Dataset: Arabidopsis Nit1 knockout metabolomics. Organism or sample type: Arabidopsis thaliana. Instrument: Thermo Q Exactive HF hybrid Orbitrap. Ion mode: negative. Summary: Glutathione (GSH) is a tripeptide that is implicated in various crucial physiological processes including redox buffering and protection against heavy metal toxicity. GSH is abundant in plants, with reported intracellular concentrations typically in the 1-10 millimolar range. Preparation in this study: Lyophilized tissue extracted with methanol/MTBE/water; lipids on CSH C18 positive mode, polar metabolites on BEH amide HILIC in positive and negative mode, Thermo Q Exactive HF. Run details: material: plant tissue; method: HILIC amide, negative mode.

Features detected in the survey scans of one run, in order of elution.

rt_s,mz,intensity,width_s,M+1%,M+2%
359,817.146,1.2e6,2,29,-
359,119.266,1.2e6,2,-,-
359,259.013,1.1e6,2,-,-
359,563.101,8.8e5,3,-,-
359,75.462,7.6e5,5,-,-
359,196.923,6.1e5,1,-,-
359,119.269,5.9e5,3,-,-
359,85.019,5.4e5,6,-,-
359,283.086,4.8e5,3,-,-
359,320.959,4.8e5,3,-,-
359,682.161,4.6e5,5,-,-
359,71.011,4.4e5,6,-,-
359,98.963,4.1e5,1,-,-
359,95.951,3.0e5,3,-,-
359,331.569,2.6e5,5,-,-
359,317.996,2.6e5,2,-,-
359,149.023,3.7e6,6,9,-
359,226.862,2.4e6,2,-,-
359,144.908,1.9e6,2,-,-
359,121.028,1.7e6,6,-,-
359,164.047,1.7e6,6,-,-
359,321.062,1.3e6,5,21,-
359,176.916,6.7e5,2,-,-
359,379.942,5.6e5,3,-,-
359,179.071,4.2e5,5,-,-
359,80.964,3.4e5,2,-,-
360,310.093,4.7e5,3,-,-
361,527.011,2.3e6,2,18,13
361,111.763,1.8e6,3,-,-
361,111.766,9.0e5,3,-,-
361,787.135,6.8e5,2,-,-
361,895.117,5.7e5,1,-,-
361,545.022,5.5e5,3,-,-
361,285.001,4.8e5,2,-,-
361,112.014,3.0e5,2,-,-
361,223.029,2.7e5,2,-,-
362,496.078,1.5e6,3,18,-
362,100.932,6.3e5,10,-,-
362,372.043,4.9e5,3,-,-
362,101.507,4.3e5,2,-,-
